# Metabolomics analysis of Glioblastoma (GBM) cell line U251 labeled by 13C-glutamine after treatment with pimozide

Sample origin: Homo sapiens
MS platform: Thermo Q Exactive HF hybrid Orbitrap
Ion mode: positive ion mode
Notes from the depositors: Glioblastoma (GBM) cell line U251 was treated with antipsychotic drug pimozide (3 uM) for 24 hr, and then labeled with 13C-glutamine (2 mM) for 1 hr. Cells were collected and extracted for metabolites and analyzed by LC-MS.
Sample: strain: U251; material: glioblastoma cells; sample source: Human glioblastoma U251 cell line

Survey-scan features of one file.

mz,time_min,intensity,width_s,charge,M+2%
132.081,5.99,4.2e5,1,-,-
258.108,5.99,3.3e5,3,-,-
511.262,5.99,2.2e5,2,-,-
453.222,5.99,2.1e5,2,-,-
465.222,5.99,2.0e5,2,-,-
159.091,6.00,1.1e6,3,-,-
146.060,6.00,9.3e5,3,1,-
144.080,6.00,4.7e5,3,1,-
527.259,6.00,2.3e5,2,-,-
539.259,6.00,1.5e5,2,-,-
150.055,6.00,9.5e5,7,-,-
210.123,6.00,4.1e5,3,-,-
112.050,6.00,3.4e5,3,-,-
249.061,6.00,2.2e5,3,-,-
329.156,6.00,1.6e5,4,-,-
130.065,6.00,3.5e5,3,-,-
170.060,6.00,2.0e5,3,-,-
160.095,6.00,1.7e5,3,-,-
377.229,6.01,1.6e5,4,-,-
176.139,6.01,1.0e6,5,-,-
227.079,6.01,6.5e5,5,-,-
160.075,6.01,2.1e5,3,-,-
120.090,6.01,1.7e5,3,-,-
119.084,6.01,1.5e5,3,-,-
217.154,6.01,1.6e5,3,-,-
244.056,6.02,2.1e5,4,-,-
438.268,6.02,7.5e5,7,1,-
424.252,6.02,1.6e5,3,-,-
101.071,6.03,1.0e6,17,-,-
478.263,6.03,1.9e5,5,-,-
522.289,6.03,1.9e5,5,-,-
175.086,6.04,3.1e5,3,-,-
544.845,6.04,1.5e5,2,-,-
455.265,6.04,2.9e5,7,-,-
598.341,6.04,2.3e5,2,-,-
614.333,6.04,2.1e5,1,-,-
189.086,6.04,1.6e5,2,-,-
464.283,6.04,1.5e5,2,-,-
526.320,6.04,1.8e5,6,-,-
246.042,6.04,1.6e5,2,-,-
584.324,6.04,1.5e5,3,-,-
466.263,6.05,7.3e5,6,-,-
176.065,6.05,1.8e5,2,-,-
568.330,6.05,2.6e5,5,-,-
482.258,6.05,1.5e5,4,-,-
422.237,6.05,2.1e5,4,-,-
154.084,6.05,1.6e5,3,-,-
380.227,6.06,8.0e5,15,-,-
376.232,6.06,3.7e5,15,-,-
510.289,6.06,3.1e5,6,1,-
586.341,6.06,3.1e5,5,-,-
448.253,6.06,2.4e5,6,-,-
87.093,6.06,1.9e5,2,-,-
528.300,6.06,5.9e5,5,1,-
512.306,6.06,4.8e5,6,-,-
540.300,6.06,4.0e5,5,1,-
524.306,6.06,3.9e5,6,-,-
219.097,6.06,3.8e5,5,-,-
602.336,6.06,3.0e5,3,-,-
480.278,6.06,2.7e5,5,-,-
506.294,6.06,2.2e5,5,-,-
554.314,6.06,1.7e5,1,-,-
412.253,6.06,1.6e5,5,-,-
162.076,6.06,5.0e5,6,-,-
542.316,6.06,2.8e5,5,-,-
508.310,6.06,2.0e5,3,-,-
189.086,6.06,1.9e5,3,-,-
408.221,6.06,1.9e5,5,-,-
445.363,6.06,1.5e5,1,-,-
496.274,6.06,1.5e5,5,-,-
160.042,6.07,7.3e5,6,-,-
176.073,6.07,1.5e5,2,-,-
406.242,6.07,3.5e5,7,-,-
404.227,6.07,2.8e5,7,-,-
454.264,6.07,9.9e5,6,-,-
467.265,6.07,2.1e5,6,-,-
513.306,6.07,1.7e5,7,-,-
484.273,6.07,1.6e5,3,-,-
378.211,6.07,1.5e5,5,-,-
378.247,6.07,1.5e5,4,-,-
144.065,6.08,1.9e5,7,-,-
494.295,6.08,3.4e5,7,1,-
452.283,6.08,2.3e5,7,-,-
469.279,6.08,1.5e5,2,-,-
105.110,6.08,7.9e5,27,-,-
451.266,6.09,1.9e5,8,-,-
353.191,6.09,5.4e5,6,-,-
260.052,6.09,5.4e5,3,1,-
138.055,6.10,3.7e5,8,-,-
186.076,6.10,3.4e5,3,-,-
139.050,6.10,6.4e5,3,-,-
244.079,6.10,1.1e6,3,1,-
222.097,6.10,7.3e5,3,-,-
204.086,6.10,9.8e5,3,-,-
230.186,6.10,3.9e5,3,-,-
221.169,6.12,7.0e5,3,2,-
243.182,6.12,9.1e5,3,2,-
163.053,6.12,1.0e6,6,1,-
199.156,6.12,2.9e5,3,-,-
178.053,6.12,2.5e5,3,-,-
345.151,6.13,2.1e5,8,-,-
271.115,6.13,2.0e5,4,-,-
329.156,6.13,1.9e5,5,-,-
136.022,6.13,1.8e5,4,-,-
287.089,6.13,1.8e5,8,-,-
88.021,6.14,5.4e5,3,-,-
186.112,6.14,2.7e5,4,-,-
360.213,6.14,2.4e5,2,-,-
224.128,6.15,9.2e5,14,-,-
361.125,6.15,2.2e5,7,-,-
530.262,6.16,1.7e5,3,-,-
381.225,6.16,2.0e5,10,-,-
434.248,6.16,4.4e5,2,-,-
486.236,6.16,2.0e5,2,-,-
512.252,6.16,1.5e5,2,-,-
472.220,6.17,4.4e5,3,1,-
398.183,6.17,3.5e5,3,1,-
468.225,6.17,2.1e5,2,1,-
227.139,6.17,1.7e5,7,-,-
412.199,6.17,1.5e5,3,-,-
102.055,6.17,8.7e5,3,-,-
484.220,6.17,3.2e5,3,-,-
410.184,6.17,3.1e5,3,1,-
371.146,6.17,1.6e5,3,-,-
456.225,6.17,3.9e5,3,1,-
69.045,6.17,3.4e5,24,-,-
61.011,6.17,2.7e5,3,-,-
393.226,6.17,2.2e5,17,-,-
546.257,6.17,2.0e5,2,-,-
160.096,6.17,1.8e5,4,-,-
87.026,6.17,1.8e5,3,-,-
146.165,6.18,2.2e5,10,-,-
152.063,6.18,1.5e5,2,-,-
365.227,6.18,2.6e5,9,-,-
377.227,6.18,2.4e5,9,-,-
308.082,6.18,2.0e5,9,-,-
83.060,6.18,1.9e5,14,-,-
288.192,6.19,2.8e5,3,-,-
162.058,6.19,1.7e5,7,-,-
170.117,6.19,2.2e5,11,-,-
421.254,6.19,1.7e5,10,-,-
201.087,6.20,3.5e5,4,-,-
366.210,6.20,1.6e5,12,-,-
260.149,6.20,1.6e5,11,-,-
540.303,6.20,4.0e5,3,2,-
292.175,6.20,2.6e5,12,1,-
139.075,6.20,2.3e5,20,-,-
350.120,6.20,1.7e5,9,-,-
278.159,6.21,4.0e5,15,-,-
145.097,6.21,3.4e5,3,-,-
340.196,6.21,3.0e5,15,1,-
311.127,6.21,2.9e5,3,-,-
198.037,6.21,2.4e5,13,-,-
324.201,6.21,2.3e5,8,-,-
354.212,6.21,2.2e5,11,-,-
242.078,6.21,2.0e5,5,-,-
137.096,6.21,1.7e5,18,-,-
280.175,6.21,1.7e5,10,-,-
266.160,6.22,1.6e5,6,-,-
146.027,6.23,4.2e5,15,-,-
280.263,6.23,3.1e5,36,-,-
121.101,6.23,1.6e5,12,-,-
164.037,6.23,5.5e5,7,-,-
134.044,6.23,5.3e5,5,-,-
130.050,6.23,5.1e5,7,-,-
158.045,6.23,5.1e5,5,-,-
352.196,6.23,4.2e5,10,-,-
115.075,6.23,3.8e5,10,-,-
101.060,6.23,3.0e5,14,-,-
414.233,6.23,2.6e5,11,1,-
131.070,6.23,1.8e5,13,-,-
205.081,6.23,4.9e5,5,-,-
359.229,6.23,3.3e5,2,1,-
376.341,6.23,1.8e5,9,-,-
192.069,6.23,1.5e5,7,-,-
127.086,6.24,1.6e5,14,-,-
237.087,6.24,8.3e5,4,1,-
433.264,6.24,2.1e5,2,1,-
117.102,6.25,2.2e5,11,-,-
182.081,6.25,1.8e5,4,-,-
279.685,6.27,1.8e5,3,2,-
175.086,6.27,4.5e5,3,-,-
130.065,6.27,1.6e5,1,-,-
162.600,6.28,3.0e5,3,-,-
388.253,6.28,1.8e5,19,-,-
324.192,6.28,4.6e5,2,-,-
245.149,6.28,1.5e5,2,-,-
126.966,6.28,1.5e5,2,-,-
247.100,6.28,3.3e5,2,-,-
356.165,6.28,3.1e5,2,1,66
176.037,6.28,2.0e5,10,-,-
206.048,6.28,2.0e5,8,-,-
282.279,6.29,4.5e5,14,-,-
635.139,6.29,4.1e5,12,1,-
148.060,6.29,3.0e5,9,-,-
148.096,6.29,2.0e5,8,-,-
195.122,6.29,1.9e5,19,-,-
121.087,6.29,1.7e5,3,-,-
308.583,6.29,1.6e5,5,-,-
80.172,6.29,1.6e5,2,-,-
